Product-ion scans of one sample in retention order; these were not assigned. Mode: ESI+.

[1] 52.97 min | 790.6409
strong (>30%): 227.2005 309.2785
medium (5-30%): 59.0500 228.2039 310.2820
weak (<5%): 69.0706

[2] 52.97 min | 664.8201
strong (>30%): 157.1223 175.1330 359.0284 494.2536 523.4718 535.3347 536.3391 550.3165 589.2086 591.3973

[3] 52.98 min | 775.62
strong (>30%): 227.2004 309.2785
medium (5-30%): 184.0734 228.2038 310.2818

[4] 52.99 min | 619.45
strong (>30%): 175.1328 184.0734 233.1742 376.1748
medium (5-30%): 176.1364 227.2015 375.1724 432.2357 509.2820 574.5572

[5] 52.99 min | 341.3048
strong (>30%): 57.0708 69.0707 71.0863 81.0705 83.0862 85.1019 95.0861 97.1018
medium (5-30%): 55.0551 109.1016

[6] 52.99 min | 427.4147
strong (>30%): 57.0343 57.0707 59.0500 69.0706 71.0863 75.0448 83.0862 93.0552 95.0861 97.1017

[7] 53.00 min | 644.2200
strong (>30%): 157.1223 175.1330 233.1747
medium (5-30%): 133.0859 149.0233 184.0730 227.2009 255.2319 278.2843 515.3223

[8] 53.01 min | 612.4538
strong (>30%): 175.1329 227.2004
medium (5-30%): 157.1223 184.0733 228.2038 233.1746 285.0096 299.0616 355.0699 356.0702

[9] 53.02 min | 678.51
strong (>30%): 537.4874 538.4912 549.3133 605.3755
medium (5-30%): 173.1326 259.2418 278.2838 292.2994 493.2507 550.3152

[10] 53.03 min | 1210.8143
strong (>30%): 259.1692
medium (5-30%): 203.1068 219.1743 260.1725
weak (<5%): 184.0735 415.1747

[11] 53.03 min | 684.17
strong (>30%): 236.1491 442.3524 460.3630
medium (5-30%): 144.1019 443.3554 461.3661

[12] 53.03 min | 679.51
strong (>30%): 537.4880 538.4916 549.3133 605.3752
medium (5-30%): 173.1325 177.1638 259.2419 357.2425 493.2512 550.3175

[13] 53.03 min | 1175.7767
strong (>30%): 259.1691
medium (5-30%): 184.0733 203.1067 260.1723
weak (<5%): 188.0832

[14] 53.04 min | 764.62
strong (>30%): 227.2005 283.2629
medium (5-30%): 228.2039 255.2317 284.2662
weak (<5%): 184.0733

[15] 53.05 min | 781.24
strong (>30%): 184.0734
medium (5-30%): 175.1331 227.2005 233.1744 393.2973 401.2108 413.2662
weak (<5%): 167.0340 307.2632 597.4856

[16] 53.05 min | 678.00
strong (>30%): 173.1325 259.2419 537.4875 538.4907 549.3131 605.3755
medium (5-30%): 177.1639 278.2840 357.2420 493.2498

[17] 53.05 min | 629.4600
strong (>30%): 227.2004
medium (5-30%): 175.1329 228.2038 233.1743
weak (<5%): 355.0696

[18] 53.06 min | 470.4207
strong (>30%): 59.0500 60.0452 106.0502
medium (5-30%): 57.0707 71.0862 83.0861 87.0446 88.0398 95.0860 109.1015

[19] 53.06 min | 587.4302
strong (>30%): 157.1224 175.1328 227.2004 228.2038 296.2946
medium (5-30%): 133.0861 233.1741 278.2838 457.2849 474.3141

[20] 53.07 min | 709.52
strong (>30%): 162.1125 175.1330 184.0734 236.1492 278.2840 472.3631 474.3787 693.6139
medium (5-30%): 157.1223 233.1744

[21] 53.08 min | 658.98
strong (>30%): 227.2002 357.2418 493.2495 549.3123 605.3749
medium (5-30%): 233.1745 259.2415 278.2836 290.2835 375.1708

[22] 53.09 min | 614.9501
strong (>30%): 375.1715 431.2341
medium (5-30%): 175.1329 219.1744 227.2003 233.1745 319.1091 376.1747 432.2373 487.2977

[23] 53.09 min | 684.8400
strong (>30%): 236.1489 442.3521 460.3626 461.3658
medium (5-30%): 443.3552
weak (<5%): 144.1018 237.1523 462.3685

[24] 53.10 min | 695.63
strong (>30%): 162.1124 264.2682 278.2839 677.6187
medium (5-30%): 175.1328 279.2873 292.2997 590.5502 678.6216 693.3601

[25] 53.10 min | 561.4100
strong (>30%): 117.0912 157.1222 175.1328 413.2657
medium (5-30%): 149.0233 227.2002 233.1744 255.2315 301.1400 399.2556

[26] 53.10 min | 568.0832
strong (>30%): 227.2004 311.2940
medium (5-30%): 149.0232 157.1223 175.1329 228.2039 233.1743 264.2682 425.8280 457.2855

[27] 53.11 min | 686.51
strong (>30%): 236.1490 442.3523 460.3628 461.3661 684.5767
medium (5-30%): 144.1018 237.1525 443.3553 462.3692

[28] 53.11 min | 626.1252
strong (>30%): 227.2003
medium (5-30%): 149.0233 157.1223 175.1329 233.1747 285.0096 299.0611 355.0697 359.0280
weak (<5%): 184.0731

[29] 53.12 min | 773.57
strong (>30%): 227.2004 309.2784
medium (5-30%): 184.0733 228.2038 310.2818

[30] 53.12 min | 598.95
strong (>30%): 175.1329 319.1086 375.1716 471.3021
medium (5-30%): 157.1221 227.2003 233.1747 255.2315 376.1756 527.3648

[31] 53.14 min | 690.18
strong (>30%): 149.0234 157.1223 175.1330 184.0735 233.1746 278.2841 290.2840 304.2996 549.4873 551.5036

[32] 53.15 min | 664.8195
strong (>30%): 157.1223 175.1329 233.1744 357.2423 358.2451 359.0281 494.2538 523.4720 524.4754 550.3177

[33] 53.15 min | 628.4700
strong (>30%): 227.2004
medium (5-30%): 149.0233 157.1223 175.1329 228.2040 233.1745 501.3370
weak (<5%): 285.0088 299.0615 355.0686

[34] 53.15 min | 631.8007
strong (>30%): 149.0234 157.1223 175.1329 227.2005 233.1745
medium (5-30%): 133.0860 184.0736 228.2039 501.3365 502.3378

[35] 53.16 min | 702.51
strong (>30%): 236.1491 461.3662 475.3820 476.3848 699.5952 700.5983
medium (5-30%): 237.1525 457.3712 462.3686 561.4884

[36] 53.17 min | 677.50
strong (>30%): 173.1325 177.1637 189.1637 259.2418 357.2418 537.4872 538.4910
medium (5-30%): 278.2837 292.2993 361.2731

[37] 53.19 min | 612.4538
strong (>30%): 175.1329 227.2004
medium (5-30%): 157.1223 228.2040 233.1746 285.0093 299.0615 355.0702 501.3361 502.3394

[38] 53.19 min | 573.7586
strong (>30%): 157.1224 175.1330 233.1746
medium (5-30%): 133.0861 149.0234 227.2001 228.2043 282.2788 312.2980 459.3035

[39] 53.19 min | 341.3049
strong (>30%): 57.0708 69.0706 71.0863 81.0705 83.0861 85.1018 95.0861 97.1017
medium (5-30%): 109.1016 135.1171

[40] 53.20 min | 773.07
strong (>30%): 184.0733 227.2004 309.2784
medium (5-30%): 175.1330 185.0768 191.1428 228.2037 233.1747 310.2816 413.2656

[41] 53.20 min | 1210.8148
strong (>30%): 259.1691
medium (5-30%): 203.1067 219.1743 260.1724 415.1748
weak (<5%): 163.1117

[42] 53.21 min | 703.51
strong (>30%): 175.1330 184.0734 475.3822 476.3848 477.3873 561.4878 562.4912 701.6013
medium (5-30%): 227.2004 700.5994

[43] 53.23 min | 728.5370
strong (>30%): 184.0734
medium (5-30%): 157.1224 162.1125 175.1330 223.0632 233.1748 270.2790 522.5245 575.5032 708.6334

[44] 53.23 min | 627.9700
strong (>30%): 227.2004
medium (5-30%): 149.0232 157.1223 175.1330 228.2038 233.1747 285.0088 351.3016 449.3029
weak (<5%): 501.3359

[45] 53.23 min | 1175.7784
strong (>30%): 259.1691
medium (5-30%): 203.1066 260.1723
weak (<5%): 188.0831

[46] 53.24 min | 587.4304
strong (>30%): 157.1225 175.1329 227.2005 228.2039 459.3019 473.3087
medium (5-30%): 133.0860 233.1741 311.2941 413.2661

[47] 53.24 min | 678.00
strong (>30%): 173.1325 177.1638 189.1638 259.2419 357.2424 537.4877 538.4914
medium (5-30%): 260.2457 292.2998 361.2733

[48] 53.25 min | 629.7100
strong (>30%): 227.2004
medium (5-30%): 149.0233 157.1224 175.1329 228.2039 233.1748 449.3044 501.3366 502.3390
weak (<5%): 133.0859

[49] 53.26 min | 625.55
strong (>30%): 149.0234 157.1222 175.1330 233.1746 333.2902 351.3004 352.2812 369.3108 495.2660 496.2685

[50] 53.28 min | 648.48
strong (>30%): 184.0735 227.2008 233.1744 479.2694 535.3319 591.3963 592.3967
medium (5-30%): 255.2316 291.2159 307.2617

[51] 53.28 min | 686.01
strong (>30%): 236.1491 442.3524 460.3629 461.3661
medium (5-30%): 144.1018 443.3559 462.3685
weak (<5%): 237.1524

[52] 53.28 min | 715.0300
strong (>30%): 236.1491 456.3681 474.3788 475.3820 712.6083
medium (5-30%): 227.2004 237.1526 457.3714 476.3850

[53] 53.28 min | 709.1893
strong (>30%): 157.1224 162.1124 175.1329 184.0734 227.2003 233.1746 236.1490 278.2839 460.3630 693.6142

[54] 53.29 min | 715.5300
strong (>30%): 236.1491 456.3681 457.3716 474.3790 475.3820 713.6121
medium (5-30%): 227.2004 237.1526 476.3848 712.6093

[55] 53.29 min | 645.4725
strong (>30%): 135.1169 157.1223 173.1324 175.1328 259.2419 357.2429 385.2367 535.3357 591.3951 643.4713

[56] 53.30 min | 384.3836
strong (>30%): 57.0707 69.0706 71.0863 81.0705 83.0862 85.1018 95.0861 97.1017 111.1172
medium (5-30%): 109.1015

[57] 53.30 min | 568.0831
strong (>30%): 227.2005
medium (5-30%): 149.0234 157.1223 175.1330 228.2041 233.1748 264.2684 284.2946 311.2939 425.8268

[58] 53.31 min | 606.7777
strong (>30%): 175.1329 439.2030 495.2657 496.2690
medium (5-30%): 133.0860 157.1223 233.1744 238.2532 383.1399 440.2071

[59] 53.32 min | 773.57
strong (>30%): 175.1329 184.0734 227.2005 309.2785
medium (5-30%): 191.1431 228.2036 233.1743 310.2820 413.2664 643.3536

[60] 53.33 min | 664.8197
strong (>30%): 157.1224 175.1329 233.1744 359.0278
medium (5-30%): 177.1120 227.2001 292.2988 358.2451 495.2667 523.4713

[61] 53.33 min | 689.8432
strong (>30%): 149.0234 175.1330 278.2841 290.2840 551.5034
medium (5-30%): 157.1223 184.0735 233.1747 304.2996 549.4880

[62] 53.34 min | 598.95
strong (>30%): 471.3021 527.3649
medium (5-30%): 157.1224 175.1329 227.2006 233.1745 255.2315 375.1725 415.2403 472.3055

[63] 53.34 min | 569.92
strong (>30%): 175.1330 227.2005 311.2942 459.3022
medium (5-30%): 149.0233 157.1223 228.2041 233.1746 284.2943 403.2388

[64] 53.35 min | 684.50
strong (>30%): 236.1490 442.3524 460.3629 461.3662
medium (5-30%): 443.3556
weak (<5%): 144.1018

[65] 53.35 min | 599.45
strong (>30%): 471.3022
medium (5-30%): 157.1224 175.1330 227.2001 233.1747 255.2315 415.2392 472.3059 527.3649 528.3687

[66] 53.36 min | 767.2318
strong (>30%): 184.0734
medium (5-30%): 167.0339 175.1330 185.0776 227.2003 233.1746 283.2626 478.3286 577.5190 579.5335

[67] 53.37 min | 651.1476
strong (>30%): 157.1223 175.1329 233.1745
medium (5-30%): 149.0234 171.1382 176.1362 184.0733 223.0632 225.0426 227.2002

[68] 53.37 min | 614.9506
strong (>30%): 175.1329 227.2004 233.1746 501.3357
medium (5-30%): 176.1363 228.2039 307.2627 375.1713 478.3285 502.3396

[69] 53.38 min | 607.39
strong (>30%): 439.2029 495.2657 496.2689
medium (5-30%): 157.1224 175.1328 233.1746 383.1402 440.2065 497.2701
weak (<5%): 551.3261

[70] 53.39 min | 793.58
strong (>30%): 184.0734 227.2004
medium (5-30%): 175.1330 228.2040 233.1746 283.2627 307.2630 309.2786 310.2820 478.3291

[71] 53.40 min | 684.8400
strong (>30%): 236.1491 442.3524 460.3628 461.3661
medium (5-30%): 144.1018 443.3555 462.3690
weak (<5%): 237.1522

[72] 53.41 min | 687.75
strong (>30%): 236.1491 443.3557 460.3628 461.3663 685.5801
medium (5-30%): 237.1524 290.2838 442.3521 444.3586 462.3687

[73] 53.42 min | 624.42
strong (>30%): 495.2659 496.2691
medium (5-30%): 175.1330 439.2031 440.2068 497.2724 551.3287 552.3325
weak (<5%): 149.0234 383.1401

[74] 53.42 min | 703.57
strong (>30%): 255.2318
medium (5-30%): 184.0734 227.2006 256.2350 283.2627 290.2841 561.4887 701.6014
weak (<5%): 175.1331

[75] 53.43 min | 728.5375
strong (>30%): 162.1124 175.1329 184.0733 227.2004 278.2839 309.2784 708.6325 709.6362
medium (5-30%): 279.2873 522.5244

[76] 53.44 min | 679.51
strong (>30%): 173.1325 177.1638 189.1639 259.2418 292.2994 357.2421 537.4874
medium (5-30%): 260.2454 361.2738 538.4912

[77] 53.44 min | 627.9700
strong (>30%): 227.2005
medium (5-30%): 149.0234 157.1224 175.1329 228.2039 233.1746 440.2080 449.3039 496.2691 497.2734

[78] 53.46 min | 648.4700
strong (>30%): 157.1223 175.1329 233.1747
medium (5-30%): 149.0233 184.0734 227.2003 264.2681 449.3032 503.5011 591.3970

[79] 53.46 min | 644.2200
strong (>30%): 135.1169 173.1326 175.1329 259.2418 264.2684 280.2630 309.2786 357.2421 385.2372 502.4982

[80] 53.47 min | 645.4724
strong (>30%): 175.1329 264.2686 280.2634 309.2781 502.4978 503.5020
medium (5-30%): 135.1167 157.1224 173.1325 643.4728

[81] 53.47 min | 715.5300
strong (>30%): 236.1491 456.3683 457.3714 474.3790 475.3821 713.6119
medium (5-30%): 227.2005 237.1524 476.3855 712.6093

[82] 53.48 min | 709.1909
strong (>30%): 162.1125 175.1329 278.2841
medium (5-30%): 157.1224 184.0734 233.1746 236.1492 276.2685 460.3632 486.3789

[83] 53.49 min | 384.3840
strong (>30%): 57.0708 69.0707 71.0863 83.0862 85.1019 95.0863 97.1017 111.1173
medium (5-30%): 55.0552 81.0705

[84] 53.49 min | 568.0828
strong (>30%): 227.2004
medium (5-30%): 157.1223 175.1330 228.2039 233.1744 264.2683 276.2687 278.2840 284.2933 311.2935

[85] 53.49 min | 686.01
strong (>30%): 236.1492 442.3526 460.3630 461.3666
medium (5-30%): 144.1020 290.2843 443.3554 462.3694
weak (<5%): 175.1332 237.1525

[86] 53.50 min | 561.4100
strong (>30%): 117.0913 157.1224 175.1329 227.2004 255.2317 413.2667
medium (5-30%): 149.0233 233.1745 256.2358 478.3302

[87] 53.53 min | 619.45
strong (>30%): 175.1329 233.1744 283.2631
medium (5-30%): 176.1364 184.0732 227.2005 284.2661 291.2168 367.2688 478.3311

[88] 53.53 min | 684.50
strong (>30%): 236.1491 442.3524 460.3629 461.3662
medium (5-30%): 144.1019 175.1328 290.2840 443.3556
weak (<5%): 462.3690

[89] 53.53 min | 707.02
strong (>30%): 162.1124 175.1330 184.0733 227.2006 255.2317 256.2349 276.2682 278.2839 283.2626 689.6186

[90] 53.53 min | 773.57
strong (>30%): 184.0733
medium (5-30%): 175.1330 191.1429 227.2004 285.0090 299.0611 309.2785 355.0695 359.0284 413.2662

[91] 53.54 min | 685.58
strong (>30%): 236.1489 442.3522 460.3625 461.3659 685.5803
medium (5-30%): 144.1019 175.1328 290.2836 443.3553 462.3685

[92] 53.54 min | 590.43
strong (>30%): 175.1328 233.1745 478.3289 588.5500
medium (5-30%): 184.0733 227.2002 328.1809 413.2655 479.3333 572.5391

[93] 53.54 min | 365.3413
strong (>30%): 57.0707 69.0706 71.0863 81.0705 83.0861 95.0861 97.1017 109.1015 111.1172 133.1012

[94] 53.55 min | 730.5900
strong (>30%): 184.0733
medium (5-30%): 227.2004 309.2785

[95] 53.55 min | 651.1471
strong (>30%): 157.1224 175.1329 233.1745
medium (5-30%): 149.0234 171.1379 184.0733 223.0636 227.2004 243.0873 377.3159

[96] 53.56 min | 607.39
strong (>30%): 439.2027 495.2656 496.2688
medium (5-30%): 175.1329 383.1397 440.2057 497.2714 551.3280
weak (<5%): 327.0776 439.1499

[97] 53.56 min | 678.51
strong (>30%): 173.1324 177.1638 189.1637 259.2419 357.2422 537.4874
medium (5-30%): 175.1328 292.2994 361.2742 538.4907

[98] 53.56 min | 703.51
strong (>30%): 227.2003 255.2316 283.2628
medium (5-30%): 184.0733 228.2038 256.2349 284.2661 290.2838
weak (<5%): 561.4869

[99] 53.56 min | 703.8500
strong (>30%): 227.2004 255.2316 283.2628
medium (5-30%): 184.0733 228.2038 256.2349 284.2662 290.2839
weak (<5%): 175.1328

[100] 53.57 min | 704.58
strong (>30%): 227.2004 255.2317 283.2628
medium (5-30%): 175.1328 184.0734 228.2038 256.2351 284.2663 290.2840

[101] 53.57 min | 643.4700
strong (>30%): 173.1323 175.1329 264.2682 280.2630 309.2784 502.4977 643.4720
medium (5-30%): 135.1169 259.2418 385.2369

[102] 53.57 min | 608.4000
strong (>30%): 439.2026 495.2655 496.2686
medium (5-30%): 175.1328 327.0773 383.1396 384.1428 439.1492 440.2059 497.2718

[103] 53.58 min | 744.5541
strong (>30%): 184.0734
medium (5-30%): 59.0500 86.0970 125.0000 227.2004 309.2786
weak (<5%): 185.0770

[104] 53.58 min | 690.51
strong (>30%): 149.0234 157.1223 175.1329 184.0734 233.1746 278.2839 290.2839 549.4875 550.4901 551.5028

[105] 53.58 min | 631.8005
strong (>30%): 149.0233 157.1223 175.1329 233.1745 283.2629
medium (5-30%): 184.0733 227.2004 228.2038 449.3045 450.3088

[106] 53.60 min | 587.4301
strong (>30%): 157.1224 175.1329 199.1693 227.2004 228.2039 309.2785
medium (5-30%): 233.1750 413.2666 473.3148 478.3298

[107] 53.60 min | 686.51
strong (>30%): 236.1490 290.2838 442.3524 460.3628 461.3663 684.5757
medium (5-30%): 149.0233 175.1329 291.2870 443.3554

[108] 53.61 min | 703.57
strong (>30%): 227.2004 255.2316 283.2628
medium (5-30%): 184.0735 228.2039 256.2350 284.2662 290.2837

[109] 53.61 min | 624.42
strong (>30%): 495.2657 496.2689
medium (5-30%): 175.1328 383.1392 439.2029 440.2064 497.2718 551.3286 552.3312
weak (<5%): 149.0234

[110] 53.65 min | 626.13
strong (>30%): 227.2005 439.2030 495.2655 496.2688
medium (5-30%): 149.0234 157.1224 175.1329 440.2065 497.2713 551.3284

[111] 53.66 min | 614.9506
strong (>30%): 175.1330 227.2004 233.1746 283.2627
medium (5-30%): 184.0732 228.2041 282.2792 295.2268 307.2631 478.3289

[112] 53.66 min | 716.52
strong (>30%): 184.0734 227.2005
medium (5-30%): 149.0234 157.1224 175.1330 228.2040 233.1747 475.3818 575.5032 714.6206

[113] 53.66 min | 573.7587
strong (>30%): 157.1223 175.1329 233.1745
medium (5-30%): 133.0860 149.0233 184.0734 227.2002 228.2042 413.2681 478.3288

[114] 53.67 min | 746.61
strong (>30%): 184.0733
medium (5-30%): 227.2004 309.2785
weak (<5%): 185.0768

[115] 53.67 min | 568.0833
strong (>30%): 227.2005 264.2684 278.2840
medium (5-30%): 157.1222 175.1330 199.1691 228.2040 266.2841 276.2686 279.2874

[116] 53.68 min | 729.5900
strong (>30%): 227.2005 309.2786
medium (5-30%): 184.0734 228.2039 310.2819

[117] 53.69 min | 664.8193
strong (>30%): 157.1225 173.1324 175.1328 233.1745 259.2418 260.2451 292.2998 357.2420 358.2452 359.0281

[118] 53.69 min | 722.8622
strong (>30%): 184.0733 227.2003 283.2627
medium (5-30%): 162.1124 185.0767 228.2037 255.2315 278.2837 284.2660 707.6285

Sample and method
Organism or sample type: Theonella swinhoei
Mass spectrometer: Q Exactive
Preparation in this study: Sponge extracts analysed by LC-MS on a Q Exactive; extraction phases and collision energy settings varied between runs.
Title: Theonella swinhoei (white chemotype)
